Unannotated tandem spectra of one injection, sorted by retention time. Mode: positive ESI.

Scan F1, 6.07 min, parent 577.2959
strong (>30%): 151.0728 175.0734 191.1033 205.1188
medium (5-30%): 110.0709 126.0205 129.1025 152.0743 189.0812 192.1145 206.1232 217.0783 247.0885 263.1820 284.1376 291.0850 383.2574 466.2672

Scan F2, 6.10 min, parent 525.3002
strong (>30%): 184.0737
medium (5-30%): 86.0977 95.0832 110.0709 121.0989 124.0517 129.1019 137.1372 147.0433 155.0848 185.0740 186.0981 189.0721 212.1227 228.1058 269.1638 451.2429 523.3075

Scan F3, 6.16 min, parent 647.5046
strong (>30%): 279.2276
medium (5-30%): 95.0854 109.0993 123.1174 149.1315 173.1304 183.1348 195.1253 199.0182 243.2107 261.2178 262.2239 280.2302 281.2388 297.2371 315.2490
weak (<5%): 175.1403 333.2589

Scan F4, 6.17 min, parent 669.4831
strong (>30%): 669.4853
weak (<5%): 86.0958 136.1211 157.0940 186.1195 189.1167 193.0956 203.1037 218.0921 224.1302 242.0607 263.1386 281.2341 355.2458 362.1735 414.3253 583.3715 622.0421

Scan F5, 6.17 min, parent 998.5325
strong (>30%): 229.1521
medium (5-30%): 130.0479 177.1337 230.1510 233.1326 452.2728 542.2803 544.3290 644.0005 909.3405

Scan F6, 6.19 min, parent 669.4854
strong (>30%): 669.4881
medium (5-30%): 84.0828 120.0807 129.0742 132.0728 186.1208 187.1055 206.1641 213.0921 225.1311 228.1341 264.2274 283.0171 322.1770 550.3195 567.2264 571.0240
weak (<5%): 666.3922

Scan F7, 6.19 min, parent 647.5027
strong (>30%): 279.2274
medium (5-30%): 93.0693 109.1001 155.0141 179.1404 195.1374 198.0844 199.0209 223.1711 229.1153 261.2210 280.2308 297.2372 315.2485 335.2206 336.2202 360.2916 555.2336

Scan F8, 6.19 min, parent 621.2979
strong (>30%): 477.9859 540.0006
medium (5-30%): 151.0724 165.0896 185.1292 269.9332 331.9510 333.9454 351.9624 361.2708 393.9729 413.9730 415.9748 455.9808 457.9803 475.9864 541.0015 558.0125

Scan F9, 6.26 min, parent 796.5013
strong (>30%): 457.2263 516.3013 517.3041
medium (5-30%): 104.1066 458.2307 518.3079

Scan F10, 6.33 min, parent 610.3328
strong (>30%): 137.0586
medium (5-30%): 95.0452 122.0608 138.0621 140.0715 158.0809 161.0602 165.0862 176.0891 177.0939 203.0681 220.0312 233.0779 277.0684 278.0666 337.2704 417.3348
weak (<5%): 112.0745

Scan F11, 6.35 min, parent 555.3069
strong (>30%): 123.0424 147.0427 361.2698
medium (5-30%): 124.0464 137.0618 149.0578 163.0724 189.0492 201.0521 245.0395 333.2734 362.2733 385.2668 398.2808 426.2751 427.2771
weak (<5%): 148.0477 219.0628

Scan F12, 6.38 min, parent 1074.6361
strong (>30%): 184.0702 520.3311
medium (5-30%): 185.0718 193.1172 385.2774 457.2396 478.2900 479.2866 483.2494 502.2745 502.3055 503.3036 521.3341 522.3199 542.3012 544.3362 545.3377
weak (<5%): 216.0605

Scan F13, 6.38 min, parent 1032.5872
strong (>30%): 337.2670 478.2827
medium (5-30%): 184.0766 338.2736 460.2830 479.2886 482.3226 483.3249 504.2929 520.3351 521.3407 542.3098
weak (<5%): 263.2370 306.2737 417.2347 482.2489 502.2753

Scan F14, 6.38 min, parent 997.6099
strong (>30%): 184.0710 520.3336 521.3375
medium (5-30%): 478.2832 482.3208
weak (<5%): 185.0781 522.3373

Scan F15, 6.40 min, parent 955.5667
strong (>30%): 337.2682 478.2870
medium (5-30%): 142.0248 184.0719 338.2709 460.2738 461.2700 479.2956 480.2941 482.3126 504.3003 520.3343
weak (<5%): 314.1295

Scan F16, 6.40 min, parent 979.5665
strong (>30%): 337.2709 361.2706 460.2820 478.2874 479.2862 482.3181 502.2836 503.2848
medium (5-30%): 216.0615 385.2670 390.1688 480.2928 483.3142 484.2719 485.2765 500.2624 504.2960 505.2390

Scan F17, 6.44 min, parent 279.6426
strong (>30%): 104.1073 112.9878 184.0707
medium (5-30%): 81.0694 93.0695 124.9998 130.9985 136.9247 154.9444 162.9449 172.9481 190.9661 192.9529 198.9673 210.9656 216.9755 228.9759 240.0976

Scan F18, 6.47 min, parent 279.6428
strong (>30%): 104.1089 184.0696 216.9733
medium (5-30%): 86.0983 105.1103 112.9908 118.9182 124.9968 136.9286 149.0063 162.9415 172.9574 180.9545 190.9649 198.9639 210.9605 228.9739 258.0344

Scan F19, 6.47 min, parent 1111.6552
strong (>30%): 544.3298 568.3293
medium (5-30%): 104.1054 184.0691 520.3297 542.3112 545.3354 546.3379 566.3146 569.3355 570.3407 590.3124 1109.6400 1111.6543
weak (<5%): 531.2460 543.3237

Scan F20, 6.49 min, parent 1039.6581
strong (>30%): 520.3317
medium (5-30%): 104.1056 184.0711 521.3344 522.3378 1039.6636

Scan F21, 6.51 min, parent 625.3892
strong (>30%): 151.0738 622.0222
medium (5-30%): 152.0767 175.0730 217.0855 247.0940 291.0825 331.9536 393.9679 415.9639 477.9858 540.0005 623.0261
weak (<5%): 413.9783 455.9845 541.0090

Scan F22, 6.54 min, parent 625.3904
strong (>30%): 622.0269 623.0295
medium (5-30%): 151.0749 175.0758 393.9649 477.9902 540.0042 541.0004
weak (<5%): 165.0904 351.9559 558.0156

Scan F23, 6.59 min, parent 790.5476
strong (>30%): 459.2410 518.3167
medium (5-30%): 146.9779 184.0714 313.2686 314.2773 454.2789 455.3038 460.2501 519.3251 520.3449
weak (<5%): 98.0602 181.0955 459.1769

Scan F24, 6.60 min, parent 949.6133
strong (>30%): 184.0704 496.3343
medium (5-30%): 497.3378
weak (<5%): 185.0742

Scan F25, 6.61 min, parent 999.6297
strong (>30%): 184.0719 496.3357 546.3442
medium (5-30%): 185.0728 314.2154 476.2760 497.3434 518.3088 519.3100 547.3459
weak (<5%): 454.2903 548.3528

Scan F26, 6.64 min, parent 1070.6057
strong (>30%): 339.2824 454.2872
medium (5-30%): 120.0845 222.0855 262.1651 303.2351 313.2715 436.2724 437.2704 455.2838 480.3036 496.3349 502.2923 504.3052 518.3157 538.2128 546.0798 592.3048

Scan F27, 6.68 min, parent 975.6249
strong (>30%): 496.3319
medium (5-30%): 104.1064 184.0691 497.3354 498.3398
weak (<5%): 478.3145

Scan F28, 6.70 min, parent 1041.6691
strong (>30%): 496.3315 546.3469 1041.6721
medium (5-30%): 104.1058 184.0691 497.3339 547.3488
weak (<5%): 498.3379 548.3525

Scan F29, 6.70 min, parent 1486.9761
strong (>30%): 991.6568 992.6618 1486.9642
medium (5-30%): 496.3297 497.3279 993.6633
weak (<5%): 991.5175 994.6575

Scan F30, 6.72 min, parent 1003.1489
strong (>30%): 496.3331 497.3382 518.3098 519.3183 522.3450
medium (5-30%): 104.1072 184.0662 480.3012 520.3339 523.3489 524.3504 991.6574 992.6578 993.6892
weak (<5%): 480.2654 481.3106 502.2927 521.3325

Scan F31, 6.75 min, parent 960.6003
strong (>30%): 339.2845 480.3025
medium (5-30%): 340.2867 462.2930 481.3057
weak (<5%): 463.2941 482.3097

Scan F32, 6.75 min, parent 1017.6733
strong (>30%): 184.0720 496.3322 522.3478
medium (5-30%): 104.1058 244.1137 478.3217 480.2547 480.3079 497.3441 498.3372 518.3193 519.3189 520.3254 521.3289 523.3520 534.3453 544.3103 1017.6831

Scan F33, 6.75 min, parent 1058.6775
strong (>30%): 339.2853 480.3026
medium (5-30%): 340.2838 462.2928 481.3079
weak (<5%): 482.3109

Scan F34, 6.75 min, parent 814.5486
strong (>30%): 459.2421 518.3143
medium (5-30%): 104.1066 460.2475 519.3176
weak (<5%): 520.3198

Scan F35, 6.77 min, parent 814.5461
strong (>30%): 459.2433 518.3156
medium (5-30%): 104.1060 460.2489 519.3184 520.3248

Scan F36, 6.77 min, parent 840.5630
strong (>30%): 485.2578 544.3300 545.3330
medium (5-30%): 146.9800 486.2615
weak (<5%): 339.2828

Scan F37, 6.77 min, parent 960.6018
strong (>30%): 480.3028
medium (5-30%): 184.0707 339.2846 340.2895 462.2951 481.3046 482.3076 522.3519
weak (<5%): 463.3002

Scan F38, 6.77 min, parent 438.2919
strong (>30%): 266.2805
medium (5-30%): 267.2853 284.2910
weak (<5%): 285.2945 364.2574

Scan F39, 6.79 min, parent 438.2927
strong (>30%): 266.2795
medium (5-30%): 140.0685 155.0077 267.2825 284.2911
weak (<5%): 268.2815

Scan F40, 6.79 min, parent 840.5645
strong (>30%): 485.2591 544.3328 545.3363
medium (5-30%): 104.1053 146.9805 227.1757 339.2934 486.2623
weak (<5%): 483.2432 518.3208 542.3123 546.3372

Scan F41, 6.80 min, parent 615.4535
strong (>30%): 319.2200
medium (5-30%): 301.2090 320.2166 321.2332 419.3514
weak (<5%): 129.1053

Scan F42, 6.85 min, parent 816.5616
strong (>30%): 104.1059 485.2556 544.3305
medium (5-30%): 105.1107 486.2701 522.3508 545.3378 546.3426

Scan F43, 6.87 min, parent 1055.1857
strong (>30%): 522.3484 544.3272
medium (5-30%): 104.1075 216.1371 522.2812 523.3523 524.3491 525.3641 544.2784 545.3341 1043.4398 1043.6893 1044.6868 1045.7009

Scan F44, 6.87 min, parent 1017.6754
strong (>30%): 496.3339 522.3512 523.3527
medium (5-30%): 104.1053 184.0677 312.1881 478.3317 496.2627 497.3355 524.3494 544.3250 805.7669 1017.6787
weak (<5%): 339.2780 382.3335 525.3603

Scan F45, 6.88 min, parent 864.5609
strong (>30%): 544.3262
medium (5-30%): 104.1059 105.1113 485.2520 486.2655 522.3502 545.3314 546.3368
weak (<5%): 545.2679

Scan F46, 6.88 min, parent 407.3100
strong (>30%): 123.0435
medium (5-30%): 84.0459 84.0839 96.0835 107.0834 109.0969 111.0408 111.0863 130.0477 130.0863 137.0576 146.1032 149.0586 191.1095 286.1413 389.2979

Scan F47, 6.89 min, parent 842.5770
strong (>30%): 104.1076 544.3307 545.3356
medium (5-30%): 485.2581 486.2560 546.3355

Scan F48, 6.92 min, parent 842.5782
strong (>30%): 485.2590 544.3306
medium (5-30%): 86.0994 104.1075 545.3356 546.3381
weak (<5%): 199.1779 337.2639

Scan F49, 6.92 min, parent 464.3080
strong (>30%): 292.2952 310.3048
medium (5-30%): 95.0866 98.9842 109.0996 123.1143 124.0144 155.0085 293.2988 311.3148
weak (<5%): 112.1099 126.1291 142.0232 151.1445 296.2859 391.2775

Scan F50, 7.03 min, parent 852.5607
strong (>30%): 473.2593 532.3321 533.3379
medium (5-30%): 104.1065 474.2648 530.3485
weak (<5%): 533.2679

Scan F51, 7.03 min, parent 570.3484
strong (>30%): 104.1047 123.0413 146.9813 184.0710 375.3164 511.2726
medium (5-30%): 147.0422 151.0791 165.0527 175.0310 189.0515 219.0565 263.0534 365.2989 376.3285 440.3173 511.1940 512.2811

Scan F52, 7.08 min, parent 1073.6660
strong (>30%): 548.2921 548.3652
medium (5-30%): 527.3081 549.2899 549.3572
weak (<5%): 341.3020 526.3145 550.2875

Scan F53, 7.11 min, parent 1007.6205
strong (>30%): 341.3000
medium (5-30%): 342.3012 482.3166 483.3218
weak (<5%): 421.2746

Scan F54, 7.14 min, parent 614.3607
strong (>30%): 137.0596 158.0809 176.0896 341.3000
medium (5-30%): 122.0589 140.0702 141.0157 161.0585 177.0911 191.1021 199.0196 220.0293 277.0674 294.0756 342.3008 441.3267 560.3392 561.3522

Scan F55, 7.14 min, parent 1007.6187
strong (>30%): 341.3015 342.3028 482.3209
medium (5-30%): 343.3067 483.3227 484.3192 526.3026 548.2839
weak (<5%): 89.0421 184.0583 260.0500 508.3012

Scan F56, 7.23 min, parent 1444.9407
strong (>30%): 482.3174 963.6280 964.6292
medium (5-30%): 483.3199 965.6357 966.6329 1444.9412

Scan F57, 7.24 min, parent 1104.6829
strong (>30%): 482.3194 483.3200
medium (5-30%): 341.2997 464.3106

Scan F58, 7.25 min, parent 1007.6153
strong (>30%): 184.0711 482.3184 524.3647
medium (5-30%): 341.2983 464.3091 483.3197 525.3675 526.2868
weak (<5%): 185.0727 526.3799

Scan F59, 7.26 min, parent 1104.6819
strong (>30%): 482.3183 483.3179
medium (5-30%): 341.3025 342.2997 464.3091 524.3657 546.3517
weak (<5%): 465.3170 484.3398

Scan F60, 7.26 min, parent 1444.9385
strong (>30%): 482.3167
medium (5-30%): 464.3012 483.3134 484.3205 485.3403 504.3006 524.3683 536.3679 963.6287 964.6462 965.6271 1271.3232
weak (<5%): 546.3303

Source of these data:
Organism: Mus musculus
Mass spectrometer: maXis
Study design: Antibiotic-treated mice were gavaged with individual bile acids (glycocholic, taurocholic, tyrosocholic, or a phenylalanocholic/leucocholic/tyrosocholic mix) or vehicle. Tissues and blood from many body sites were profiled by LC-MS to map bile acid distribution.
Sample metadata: material: ileum; treatment: gavage of phenylalanocholic, leucocholic and tyrosocholic acid mix; health: healthy; method: C18 reverse phase, ESI positive, maXis Impact HD; extract: methanol-water (7:3); background: antibiotic treated (ampicillin, vancomycin, neomycin, metronidazole)
Title: Antibiotic Mice All Tissue
